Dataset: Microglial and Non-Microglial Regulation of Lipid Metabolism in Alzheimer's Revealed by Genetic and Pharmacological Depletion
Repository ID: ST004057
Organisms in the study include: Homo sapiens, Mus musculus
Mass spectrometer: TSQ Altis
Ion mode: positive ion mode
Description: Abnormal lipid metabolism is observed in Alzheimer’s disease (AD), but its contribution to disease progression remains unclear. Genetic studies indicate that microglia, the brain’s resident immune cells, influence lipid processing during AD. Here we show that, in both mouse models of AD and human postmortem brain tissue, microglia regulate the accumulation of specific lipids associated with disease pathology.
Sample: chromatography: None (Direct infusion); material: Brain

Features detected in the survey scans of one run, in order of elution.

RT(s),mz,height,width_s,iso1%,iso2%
47,655.5,3.9e5,10,-,-
47,688.3,3.7e5,4,-,-
47,596.9,3.7e5,3,-,-
47,619.9,3.6e5,13,-,-
47,659.8,3.5e5,13,-,-
47,943.3,3.2e5,258,-,-
47,671.2,3.1e5,10,-,-
47,997.3,3.0e5,11,-,-
47,605.4,6.0e5,14,-,-
47,513.1,5.6e5,6,-,-
47,735.3,5.5e5,5,-,-
47,536.8,5.0e5,10,-,-
47,639.2,4.3e5,275,-,-
47,657.2,4.1e5,5,-,-
47,846.8,4.0e5,6,-,-
47,676.5,3.6e5,9,-,-
47,905.7,3.5e5,21,-,-
47,655.2,3.4e5,257,-,-
47,714.1,3.4e5,9,-,-
47,914.5,3.3e5,29,-,-
47,632.0,3.2e5,3,-,-
47,920.2,3.1e5,3,-,-
47,718.7,3.1e5,5,-,-
48,597.3,9.4e5,4,-,-
48,545.2,5.4e5,14,-,-
48,763.1,4.6e5,5,-,-
48,826.7,4.1e5,4,-,-
48,648.5,4.1e5,12,-,-
48,627.8,3.9e5,6,-,-
48,678.5,3.5e5,260,-,-
48,654.6,3.2e5,6,-,-
48,871.6,3.1e5,10,-,-
48,530.3,6.5e5,10,-,-
48,577.1,4.8e5,8,-,-
48,731.3,4.7e5,9,-,-
48,747.3,4.4e5,6,-,-
48,533.4,4.4e5,9,-,-
48,523.4,4.4e5,3,-,-
48,668.4,3.9e5,274,-,-
48,559.7,3.7e5,8,-,-
48,911.1,3.6e5,5,-,-
48,615.0,3.3e5,7,-,-
48,618.2,3.3e5,10,-,-
48,937.2,3.2e5,5,-,-
48,660.3,3.2e5,8,-,-
48,591.6,3.0e5,5,-,-
49,696.5,1.1e6,4,50,-
49,559.0,4.8e5,10,-,-
49,613.2,4.5e5,5,-,-
49,709.5,4.3e5,13,-,-
49,521.3,4.0e5,11,-,-
49,872.5,3.5e5,274,-,-
49,869.6,3.5e5,285,-,-
49,954.5,3.5e5,16,65,-
49,610.3,3.4e5,3,-,-
49,544.6,3.3e5,10,-,-
49,858.8,3.3e5,9,-,-
49,649.8,3.2e5,5,-,-
49,527.9,3.2e5,5,-,-
49,603.7,3.1e5,4,-,-
49,614.0,3.1e5,3,-,-
49,645.8,5.0e5,13,-,-
49,631.5,4.4e5,8,-,-
49,698.5,4.3e5,282,-,-
49,645.4,4.3e5,3,-,-
49,626.3,4.1e5,7,-,-
49,884.1,3.6e5,3,-,-
49,938.7,3.5e5,29,-,-
49,894.2,3.5e5,3,-,-
49,616.8,3.4e5,5,-,-
49,967.6,3.3e5,23,-,-
49,995.4,3.3e5,24,90,-
50,807.6,8.4e5,10,-,-
50,516.3,7.0e5,4,-,-
50,641.4,6.0e5,3,-,-
50,575.5,5.7e5,9,-,-
50,570.0,5.1e5,9,-,-
50,555.3,4.7e5,11,-,-
50,511.4,4.7e5,2,-,-
50,572.6,4.6e5,4,-,-
50,897.6,4.3e5,278,-,-
50,561.4,4.2e5,12,-,-
50,513.7,3.7e5,9,-,-
50,627.4,3.6e5,257,-,-
50,558.2,3.5e5,6,-,-
50,666.2,3.1e5,6,-,-
50,952.0,3.1e5,6,-,-
50,917.5,3.0e5,30,-,-
50,515.1,7.0e5,3,-,-
50,572.2,5.2e5,23,-,-
50,664.4,4.7e5,261,-,-
50,590.0,3.6e5,4,-,-
50,532.9,3.3e5,9,-,-
50,923.5,3.3e5,16,-,-
51,615.4,5.5e5,4,-,-
51,675.4,4.7e5,255,-,-
51,618.5,4.5e5,257,-,-
51,892.8,4.2e5,10,-,-
51,891.8,4.1e5,5,-,-
51,878.5,3.6e5,20,-,-
51,544.2,3.4e5,16,-,-
51,873.6,3.4e5,296,-,-
51,888.2,3.4e5,5,-,-
51,686.1,7.6e5,3,-,-
51,685.1,6.3e5,14,-,-
51,687.8,4.4e5,11,-,-
51,843.7,4.3e5,8,-,-
51,820.2,3.9e5,5,-,-
51,702.6,3.7e5,8,-,-
51,609.9,3.6e5,5,-,-
51,811.0,3.5e5,2,-,-
51,678.2,3.3e5,4,-,-
51,503.8,3.1e5,4,-,-
51,875.8,3.1e5,255,-,-
52,778.6,6.1e5,255,-,-
52,745.5,4.2e5,14,-,-
52,756.9,3.1e5,6,-,-
52,858.4,7.5e5,5,-,-
52,608.9,3.7e5,12,-,-
52,534.1,3.7e5,10,-,-
52,731.9,3.6e5,12,-,-
52,938.3,3.6e5,7,-,-
52,658.1,3.5e5,7,-,-
52,640.9,3.4e5,7,-,-
52,717.9,3.1e5,5,-,-
53,561.9,5.8e5,6,-,-
53,589.0,5.8e5,11,-,-
53,807.6,5.8e5,254,-,-
53,637.2,4.6e5,3,-,-
53,546.6,4.1e5,8,-,-
53,629.1,4.0e5,6,-,-
53,556.2,3.9e5,26,-,-
53,903.5,3.8e5,270,-,-
53,644.7,3.3e5,258,-,-
53,989.4,3.0e5,5,79,-
53,519.7,3.0e5,8,-,-
53,837.5,4.9e5,287,-,-
53,586.3,4.6e5,4,-,-
53,555.6,4.6e5,6,-,-
53,560.8,4.5e5,11,-,-
53,585.4,4.0e5,10,-,-
53,566.3,3.9e5,9,-,-
53,631.1,3.8e5,4,-,-
53,709.1,3.8e5,11,-,-
53,908.5,3.4e5,274,87,-
53,877.3,3.4e5,5,-,-
53,578.4,3.4e5,11,-,-
53,979.5,3.2e5,261,-,-
53,871.8,3.2e5,10,-,-
53,959.6,3.1e5,259,-,-
53,622.5,3.1e5,17,-,-
54,550.2,9.2e5,8,-,-
54,746.5,5.4e5,263,-,-
54,596.0,4.5e5,4,-,-
54,551.6,4.0e5,5,-,-
54,527.2,3.7e5,10,-,-
54,633.1,3.6e5,263,-,-
54,662.9,3.4e5,4,-,-
54,677.7,3.4e5,251,-,-
54,558.4,3.3e5,10,-,-
54,913.7,3.3e5,14,-,-
54,902.7,3.1e5,253,-,-
54,705.4,8.4e5,4,-,-
54,601.5,6.6e5,10,-,-
54,613.4,5.8e5,251,-,-
54,524.7,4.8e5,6,-,-
54,805.0,4.7e5,3,-,-
54,928.0,4.2e5,9,-,-
54,603.1,4.1e5,4,-,-
54,926.2,4.1e5,6,88,-
54,865.4,3.7e5,259,-,-
54,515.5,3.7e5,20,-,-
54,604.1,3.3e5,6,-,-
54,623.4,3.2e5,8,-,-
54,586.8,3.2e5,7,-,-
55,859.6,4.1e5,6,-,-
55,580.3,4.0e5,32,-,-
55,865.7,3.6e5,254,-,-
55,625.0,3.3e5,9,-,-
55,648.7,3.2e5,3,-,-
55,588.3,3.1e5,10,-,-
55,960.6,3.0e5,6,-,-
55,571.3,4.6e5,18,-,-
55,733.3,4.3e5,257,-,-
55,734.9,4.2e5,5,-,-
55,776.8,3.7e5,5,-,-
55,647.6,3.7e5,13,-,-
55,846.8,3.4e5,5,-,-
55,826.9,3.2e5,253,-,-
55,887.8,3.0e5,251,-,-
56,548.4,1.2e6,2,-,-
56,512.4,6.9e5,23,-,-
56,712.4,4.8e5,275,-,-
56,779.8,4.3e5,5,-,-
56,745.3,4.0e5,248,-,-
56,715.4,3.8e5,27,-,-
56,606.0,3.7e5,4,-,-
56,912.8,3.7e5,247,-,-
56,746.1,3.7e5,254,-,-
56,521.4,3.5e5,10,-,-
56,628.3,3.4e5,10,-,-
56,672.3,3.4e5,6,-,-
56,950.5,3.2e5,259,93,-
56,878.2,3.2e5,6,-,-
56,595.3,8.6e5,31,-,-
56,781.0,5.8e5,8,-,-
56,900.5,4.8e5,255,-,-
56,657.1,4.5e5,248,-,-
56,649.7,4.4e5,8,-,-
56,616.8,4.4e5,7,-,-
56,636.2,3.8e5,259,-,-
56,514.6,3.8e5,8,-,-
56,653.2,3.8e5,10,-,-
56,904.8,3.5e5,253,-,-
56,650.5,3.3e5,256,-,-
56,662.7,3.3e5,4,-,-
56,920.7,3.2e5,6,-,-
56,602.5,3.2e5,274,-,-
56,585.8,3.2e5,9,-,-
56,718.5,3.1e5,7,-,-
56,836.0,3.1e5,245,-,-
57,711.3,6.3e5,252,-,-
57,592.5,6.0e5,4,-,-
57,596.4,5.4e5,35,-,-
57,891.3,3.9e5,3,-,-
57,645.2,3.6e5,268,-,-
57,871.0,3.3e5,5,-,-
57,867.4,3.2e5,265,-,-
57,717.0,3.2e5,13,-,-
57,972.5,3.1e5,258,-,-
57,921.5,3.1e5,267,-,-
57,718.2,3.0e5,249,-,-
57,613.9,5.1e5,245,-,-
57,552.6,5.0e5,4,-,-
57,571.8,3.7e5,6,-,-
57,632.5,3.7e5,282,-,-
57,619.1,3.6e5,250,-,-
57,531.9,3.4e5,4,-,-
57,869.1,3.3e5,246,-,-
57,982.6,3.1e5,245,-,-
57,526.7,3.0e5,5,-,-
58,915.4,5.2e5,246,88,-
58,558.9,4.5e5,3,-,-
58,763.0,3.6e5,252,-,-
58,626.3,3.5e5,247,-,-
58,828.0,3.3e5,7,-,-
58,583.1,6.9e5,7,50,-
58,535.5,6.1e5,5,-,-
58,758.3,5.8e5,10,-,-
58,737.2,5.1e5,3,-,-
58,881.5,5.1e5,265,-,-
58,777.3,4.9e5,256,-,-
58,692.9,4.7e5,10,-,-
58,584.8,4.4e5,7,-,-
58,870.4,3.7e5,263,-,-
58,685.9,3.4e5,248,-,-
58,582.5,3.3e5,5,-,-
58,726.2,3.2e5,245,-,-
58,920.1,3.1e5,6,-,-
59,802.2,5.6e5,4,-,-
59,880.5,5.6e5,246,-,-
59,721.4,5.5e5,269,-,-
59,878.7,4.9e5,255,-,-
59,823.5,4.6e5,264,-,-
59,710.7,4.3e5,249,-,-
59,947.7,4.3e5,247,-,-
59,883.5,4.2e5,4,-,-
59,614.4,4.1e5,254,-,-
59,655.7,3.7e5,246,-,-
59,702.4,3.5e5,252,-,-
59,914.7,3.5e5,266,-,-
59,638.3,3.4e5,268,-,-
59,845.0,3.3e5,253,-,-
59,587.2,3.3e5,5,-,-
59,937.4,3.2e5,259,92,-
59,934.7,3.1e5,247,-,-
59,630.8,3.1e5,245,-,-
59,679.6,7.3e5,243,-,-
59,565.9,5.0e5,6,-,-
59,564.0,4.1e5,10,-,-
59,898.5,3.9e5,272,-,-
59,727.5,3.7e5,263,-,-
59,702.8,3.7e5,251,-,-
59,721.9,3.7e5,247,-,-
59,708.6,3.7e5,249,-,-
59,914.6,3.6e5,253,-,-
59,673.4,3.6e5,292,-,-
59,786.9,3.5e5,8,-,-
59,674.3,3.3e5,270,-,-
59,805.8,3.3e5,243,-,-
59,688.7,3.3e5,255,-,-
59,627.9,3.3e5,244,-,-
59,852.0,3.2e5,246,-,-
59,872.7,3.2e5,3,-,-
59,676.3,3.2e5,251,-,-
59,667.2,3.1e5,257,-,-
60,658.4,5.9e5,245,67,-
60,724.7,5.5e5,244,-,-
60,599.6,5.2e5,7,-,-
60,894.6,5.0e5,245,-,-
60,577.0,5.0e5,3,-,-
60,752.5,4.8e5,288,-,-
60,647.1,4.6e5,268,-,-
60,660.3,4.4e5,248,-,-
60,629.5,3.5e5,253,-,-
60,625.4,3.2e5,259,-,-
60,871.5,3.1e5,266,-,-
60,518.2,3.1e5,8,-,-
60,772.5,8.7e5,243,78,-
60,907.5,4.1e5,260,-,-
60,748.9,3.9e5,264,-,-
60,705.9,3.8e5,247,-,-
60,662.3,3.5e5,247,-,-
60,622.4,3.5e5,245,-,-
60,701.1,3.3e5,249,-,-
60,611.5,3.3e5,248,-,-
60,704.9,3.2e5,251,-,-
60,691.0,3.2e5,250,-,-
60,905.4,3.1e5,264,-,-
302,713.4,5.3e5,248,-,-
303,648.4,3.9e5,256,-,-
304,806.2,5.5e5,9,-,-
305,620.4,3.5e5,248,-,-
306,672.3,4.6e5,5,-,-
306,863.6,3.9e5,266,-,-
306,671.4,3.7e5,282,-,-
311,717.8,3.9e5,5,64,-
311,925.5,3.3e5,22,-,-
313,857.5,4.3e5,14,-,-
313,609.0,4.1e5,21,-,-
313,609.5,3.4e5,27,-,-
314,822.3,4.3e5,6,-,-
315,631.7,3.4e5,12,-,-
315,714.1,3.4e5,6,-,-
316,605.0,3.3e5,13,-,-
318,711.1,4.6e5,7,64,-
318,948.5,3.9e5,298,-,-
318,625.3,3.2e5,16,-,-
319,785.5,4.8e5,26,-,-
319,639.5,3.3e5,306,-,-
320,754.0,4.5e5,3,-,-
320,710.5,3.9e5,29,-,-
320,751.0,3.1e5,5,-,-
321,718.8,3.4e5,8,-,-
321,718.0,3.2e5,3,-,-
321,911.0,3.1e5,12,-,-
321,851.7,3.1e5,7,-,-
322,824.3,4.2e5,8,-,-
322,603.4,3.4e5,18,-,-
323,733.9,3.2e5,8,-,-
324,724.1,6.3e5,25,-,-
324,860.1,3.3e5,10,-,-
325,711.3,4.5e5,14,-,-
325,615.5,4.5e5,6,-,-
326,749.5,6.0e5,10,-,-
326,826.4,3.2e5,14,-,-
327,601.2,3.2e5,33,-,-
327,640.3,3.1e5,20,-,-
327,778.8,3.9e5,10,-,-
327,756.8,3.5e5,16,-,-
328,660.5,3.6e5,18,-,-
328,804.1,3.5e5,8,-,-
329,750.5,6.6e5,9,-,-
329,884.6,4.2e5,16,-,-
329,883.7,3.2e5,18,-,-
330,625.8,3.0e5,14,-,-
331,639.0,3.8e5,36,-,-
331,658.6,3.6e5,32,-,-
333,895.4,4.1e5,28,-,-
333,746.2,3.2e5,7,-,-
334,707.1,3.1e5,13,-,-
335,637.2,7.2e5,7,66,-
335,916.5,3.4e5,59,-,-
335,711.0,5.7e5,4,-,-
335,908.6,3.5e5,18,-,-
335,710.2,3.3e5,11,-,-
335,731.5,3.1e5,34,-,-
336,778.5,7.0e5,26,-,-
336,684.8,4.0e5,11,-,-
337,748.4,7.6e5,6,-,-
338,746.6,4.4e5,16,-,-
338,752.1,3.3e5,11,-,-
339,906.3,3.9e5,7,-,-
340,821.6,5.8e5,40,-,-
340,604.4,4.2e5,4,-,-
340,891.5,3.2e5,63,-,-
341,625.1,3.1e5,22,-,-
342,901.4,4.6e5,7,-,-
343,762.2,4.2e5,9,-,-
344,707.5,4.1e5,16,-,-
344,633.5,3.2e5,43,-,-
345,603.2,5.6e5,6,-,-
345,603.6,3.4e5,36,-,-
346,724.9,5.4e5,6,-,-
346,805.7,3.6e5,6,-,-
347,746.4,4.1e5,22,-,-
347,845.0,3.3e5,18,-,-
347,609.3,3.3e5,5,-,-
347,837.7,3.4e5,13,-,-
347,736.2,3.1e5,6,-,-
